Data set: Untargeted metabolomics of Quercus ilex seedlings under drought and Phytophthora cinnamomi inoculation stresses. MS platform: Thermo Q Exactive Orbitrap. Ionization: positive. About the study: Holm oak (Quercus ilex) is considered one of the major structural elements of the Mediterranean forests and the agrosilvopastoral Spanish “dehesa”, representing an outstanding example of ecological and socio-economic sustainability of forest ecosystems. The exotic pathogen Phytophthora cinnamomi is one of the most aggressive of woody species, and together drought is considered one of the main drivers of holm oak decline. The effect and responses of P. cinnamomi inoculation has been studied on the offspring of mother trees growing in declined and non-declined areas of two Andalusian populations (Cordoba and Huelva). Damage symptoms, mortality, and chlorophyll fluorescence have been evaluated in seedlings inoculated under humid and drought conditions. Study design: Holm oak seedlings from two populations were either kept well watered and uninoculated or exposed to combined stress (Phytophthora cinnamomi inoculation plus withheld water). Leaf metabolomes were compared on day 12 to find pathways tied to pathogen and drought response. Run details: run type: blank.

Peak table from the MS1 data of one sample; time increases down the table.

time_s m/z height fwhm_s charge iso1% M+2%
41 117.054 7.4e5 211 - - -
41 171.028 5.6e5 11 - - -
41 181.950 5.4e5 10 - - -
41 139.976 4.0e5 14 - - -
41 150.961 3.8e5 15 - - -
41 215.911 1.7e6 13 - - -
41 163.940 1.6e6 10 - - -
41 153.956 1.4e6 11 - - -
41 147.965 1.1e6 16 - - -
41 125.961 5.9e5 11 - - -
41 295.878 5.5e5 19 - - -
41 233.922 4.4e5 13 - - -
41 165.976 3.2e5 14 - - -
41 311.899 2.5e5 15 - - -
41 171.996 2.1e5 14 - - -
41 116.966 2.0e5 12 - - -
41 105.003 8.2e5 15 - - -
41 149.044 4.5e5 20 - - -
41 134.987 2.7e5 11 - - -
42 164.034 4.4e5 14 - - -
42 252.918 3.1e5 144 - - -
42 97.007 2.3e5 11 - - -
42 109.028 1.5e6 233 - - -
42 243.906 8.4e5 14 - - -
42 103.039 7.0e5 165 - - -
42 130.982 6.6e5 15 - - -
42 136.953 5.4e5 15 - - -
42 125.023 5.0e5 171 - - -
42 149.023 3.7e5 2 - - -
42 175.960 3.1e5 14 - - -
42 125.002 2.9e5 14 - - -
42 106.992 2.6e5 14 - - -
42 143.002 2.5e5 17 - - -
42 119.950 4.0e5 134 - - -
42 105.935 3.2e5 13 - - -
42 170.997 2.3e5 16 - - -
42 120.943 2.0e5 6 - - -
42 133.950 1.9e5 10 - - -
43 113.023 7.3e5 179 - - -
43 107.950 5.9e5 12 - - -
43 213.922 5.5e5 11 - - -
43 154.941 4.8e5 59 - - -
43 293.889 3.6e5 17 - - -
43 123.945 2.9e5 13 - - -
43 182.936 2.5e5 81 - - -
43 91.955 2.1e5 13 - - -
43 132.998 2.0e5 12 - - -
43 172.952 7.0e5 135 - - -
43 86.993 3.4e5 15 - - -
43 129.018 2.6e5 191 - - -
43 198.909 1.9e5 16 - - -
43 152.969 6.2e5 6 - - -
43 218.920 2.2e5 9 - - -
43 216.919 2.1e5 17 - - -
44 120.981 1.5e6 13 - - -
44 195.966 8.8e5 13 - - -
44 148.976 7.8e5 183 - - -
44 245.948 5.2e5 19 - - -
44 138.953 3.8e5 5 - - -
44 184.969 3.4e5 17 - - -
44 134.958 3.3e5 6 - - -
44 116.994 2.9e5 27 - - -
44 154.964 2.5e5 5 - - -
44 127.075 2.0e5 43 - - -
44 227.938 1.5e6 21 - - -
44 130.965 6.2e5 24 - - -
44 87.044 4.4e5 247 - - -
44 152.997 2.3e5 13 - - -
44 121.966 3.9e5 27 - - -
45 107.049 2.9e5 181 - - -
45 117.934 2.4e5 14 - - -
45 149.023 3.1e5 2 - - -
46 99.044 8.9e5 230 - - -
46 149.023 3.4e5 40 - - -
47 241.936 1.9e5 134 - - -
47 128.951 1.6e6 26 - - -
47 152.047 1.5e6 256 - - -
47 186.956 5.6e5 8 - - -
47 154.044 4.9e5 210 - - -
47 96.961 3.6e5 18 - - -
48 126.971 7.3e5 31 - - -
48 238.927 4.4e5 15 - - -
48 176.971 3.7e5 7 - - -
48 144.982 3.2e5 32 - - -
48 170.981 7.9e5 126 - - -
48 222.112 3.3e5 93 - - -
49 190.987 6.9e5 29 - - -
49 142.966 4.7e5 46 - - -
51 102.128 1.8e6 8 1 7 -
51 158.003 2.6e5 15 - - -
51 236.957 2.1e5 13 - - -
52 182.029 1.5e6 97 - - -
52 224.948 6.8e5 73 - - -
52 142.035 2.6e5 63 - - -
52 205.003 7.5e5 78 - - -
53 128.019 3.8e5 33 - - -
53 134.039 2.0e5 15 - - -
53 186.992 1.1e6 32 - - -
53 125.986 9.1e5 56 - - -
53 129.052 5.1e5 6 - - -
53 142.991 2.5e5 138 - - -
54 128.987 6.6e5 87 - - -
54 158.998 3.1e5 83 - - -
54 158.012 1.9e5 57 - - -
55 145.990 4.6e5 72 - - -
55 177.008 3.0e5 88 - - -
56 135.023 2.2e5 82 - - -
57 171.029 3.0e5 11 - - -
62 130.965 4.7e5 2 - - -
66 127.979 9.3e5 78 - - -
66 171.029 3.1e5 9 - - -
66 130.965 5.0e5 4 - - -
67 178.122 3.4e5 11 - - -
68 130.965 4.8e5 4 - - -
70 261.953 6.0e5 81 - - -
71 149.997 4.0e5 73 - - -
73 130.965 4.6e5 2 - - -
74 171.028 2.8e5 1 - - -
75 171.028 2.8e5 2 - - -
76 223.979 2.5e5 6 - - -
76 175.025 2.7e5 82 - - -
78 171.033 3.8e5 83 - - -
80 130.965 4.5e5 1 - - -
81 171.029 3.5e5 8 - - -
81 129.980 5.2e5 83 - - -
82 168.008 4.0e5 78 - - -
84 131.010 1.1e6 82 - - -
84 118.979 1.3e6 67 - - -
84 149.012 6.0e5 63 - - -
86 130.965 5.2e5 8 - - -
87 171.028 2.9e5 4 - - -
87 181.028 2.8e5 82 - - -
88 214.963 3.0e5 71 - - -
88 173.985 3.3e5 81 - - -
88 127.075 2.2e5 50 - - -
89 130.987 6.7e5 82 - - -
89 136.989 5.5e5 63 - - -
89 149.023 3.2e5 4 - - -
90 130.965 4.7e5 2 - - -
90 133.034 6.8e5 69 - - -
90 149.023 3.0e5 2 - - -
90 171.028 2.6e5 1 - - -
90 166.984 2.4e5 58 - - -
91 119.987 3.1e5 68 - - -
93 153.034 4.9e5 82 - - -
94 130.965 5.0e5 3 - - -
94 171.029 3.0e5 4 - - -
95 120.981 1.1e6 68 - - -
95 130.965 4.3e5 2 - - -
95 173.078 4.1e5 17 - - -
96 119.060 3.1e5 405 - - -
96 132.983 2.6e5 78 - - -
96 196.154 2.0e5 19 - - -
97 134.996 1.5e6 82 - - -
97 164.984 5.7e5 73 - - -
97 194.007 2.4e5 64 - - -
98 171.028 3.0e5 3 - - -
99 130.965 4.5e5 8 - - -
100 171.065 1.9e5 115 - - -
106 130.965 4.7e5 20 - - -
114 149.023 3.7e5 32 - - -
122 120.981 1.1e6 5 - - -
123 189.000 1.9e5 133 - - -
126 120.981 1.1e6 3 - - -
126 149.023 3.5e5 41 - - -
126 163.124 2.3e5 277 - - -
139 115.039 6.8e5 5 - - -
140 158.976 2.4e5 28 - - -
142 89.060 4.9e5 162 - - -
142 125.002 2.9e5 31 - - -
142 105.935 2.7e5 40 - - -
142 123.945 2.3e5 37 - - -
142 207.048 2.9e5 26 - - -
143 97.007 2.4e5 22 - - -
143 106.992 2.4e5 31 - - -
144 186.956 5.8e5 26 - - -
144 171.029 5.2e5 49 - - -
144 233.922 4.1e5 30 - - -
144 146.961 4.7e5 41 - - -
144 181.951 4.5e5 21 - - -
144 168.013 4.1e5 36 - - -
145 213.922 5.6e5 24 - - -
146 163.940 1.4e6 21 - - -
146 153.956 1.2e6 20 - - -
146 127.075 1.9e5 26 - - -
146 130.982 6.3e5 40 - - -
146 125.961 5.6e5 21 - - -
146 231.933 2.6e5 28 - - -
146 117.934 2.5e5 27 - - -
146 152.997 2.3e5 24 - - -
147 120.981 1.3e6 25 - - -
147 134.987 2.5e5 30 - - -
147 115.039 7.0e5 137 - - -
147 236.938 2.1e5 32 - - -
147 107.950 5.3e5 25 - - -
148 176.971 3.8e5 25 - - -
153 120.981 1.3e6 3 - - -
157 120.981 1.3e6 72 - - -
158 130.965 6.1e5 39 - - -
158 163.018 3.2e5 66 - - -
